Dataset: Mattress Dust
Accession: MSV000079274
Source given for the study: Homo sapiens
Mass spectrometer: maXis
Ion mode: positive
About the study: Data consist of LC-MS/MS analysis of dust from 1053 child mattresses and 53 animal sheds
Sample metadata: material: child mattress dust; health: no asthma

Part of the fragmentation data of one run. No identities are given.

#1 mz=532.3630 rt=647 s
m/z 532.3582 | 100.0 / 525.2856 | 6.1 / 377.2124 | 5.4 / 144.0752 | 4.7 / 166.0893 | 4.2 / 133.0862 | 3.9 / 177.1114 | 3.8 / 421.2425 | 3.2 / 526.2896 | 3.0 / 333.1931 | 2.6 / 221.1387 | 2.3 / 422.2495 | 1.8 / 481.2617 | 1.7 / 499.3582 | 1.5 / 463.2451 | 1.5 / 178.1176 | 1.4 / 131.0728 | 1.3

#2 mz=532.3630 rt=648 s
m/z 532.3607 | 100.0 / 525.2914 | 9.1 / 333.1870 | 6.6 / 177.1115 | 6.2 / 133.0862 | 6.0 / 166.0892 | 5.9 / 421.2475 | 5.3 / 144.0736 | 4.7 / 377.2146 | 3.7 / 481.2682 | 3.3 / 465.2603 | 2.8 / 469.3453 | 2.7 / 529.3524 | 2.5 / 507.2825 | 2.3

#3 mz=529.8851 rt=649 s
m/z 133.0856 | 100.0 / 166.0909 | 82.7 / 527.3907 | 74.7 / 177.1120 | 54.2 / 481.2586 | 50.6 / 144.0773 | 47.7 / 525.2872 | 44.5 / 377.2174 | 32.1 / 457.3109 | 31.7 / 221.1419 | 28.0 / 333.1902 | 27.6 / 188.1026 | 24.9 / 419.2212 | 20.5 / 421.2385 | 20.2 / 501.3340 | 19.6

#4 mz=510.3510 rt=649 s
m/z 510.3466 | 100.0 / 177.1123 | 8.0 / 144.0771 | 6.9 / 133.0854 | 4.8 / 421.2448 | 3.9 / 333.1860 | 3.7 / 166.0908 | 3.2 / 199.0958 | 3.2

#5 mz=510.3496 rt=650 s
m/z 510.3467 | 100.0 / 133.0870 | 5.1 / 177.1112 | 4.9 / 333.1917 | 4.5 / 144.0756 | 4.1 / 166.0885 | 3.7 / 377.2187 | 3.1 / 429.2756 | 2.7 / 437.2327 | 2.5 / 481.2636 | 2.5 / 188.1034 | 2.5

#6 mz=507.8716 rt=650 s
m/z 177.1107 | 100.0 / 144.0761 | 96.9 / 377.2167 | 65.2 / 133.0841 | 64.3 / 166.0894 | 57.8 / 221.1364 | 50.0 / 333.1874 | 45.3 / 421.2403 | 41.6

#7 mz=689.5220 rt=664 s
m/z 689.5156 | 100.0 / 687.5026 | 10.6

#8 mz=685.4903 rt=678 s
m/z 685.4849 | 100.0 / 199.1682 | 2.2 / 228.1998 | 1.8

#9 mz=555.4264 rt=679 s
m/z 555.4226 | 100.0 / 271.1490 | 5.0 / 272.1505 | 3.1

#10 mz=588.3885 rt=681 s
m/z 588.3867 | 100.0 / 227.2012 | 48.1 / 228.2043 | 7.0 / 255.2295 | 3.4

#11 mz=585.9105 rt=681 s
m/z 227.2015 | 100.0 / 228.2042 | 13.2 / 255.2338 | 8.6 / 333.1897 | 6.8 / 183.1750 | 6.4

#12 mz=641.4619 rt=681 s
m/z 641.4611 | 100.0 / 640.4482 | 10.9 / 640.9473 | 7.5

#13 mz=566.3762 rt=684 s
m/z 566.3702 | 100.0 / 227.1994 | 12.0 / 228.2045 | 6.7

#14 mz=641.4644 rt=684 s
m/z 641.4577 | 100.0 / 339.3202 | 2.6

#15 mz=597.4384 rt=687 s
m/z 597.4335 | 100.0 / 397.2519 | 1.8

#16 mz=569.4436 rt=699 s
m/z 569.4410 | 100.0 / 383.3326 | 6.2

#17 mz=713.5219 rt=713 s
m/z 713.5117 | 100.0 / 227.2010 | 3.6
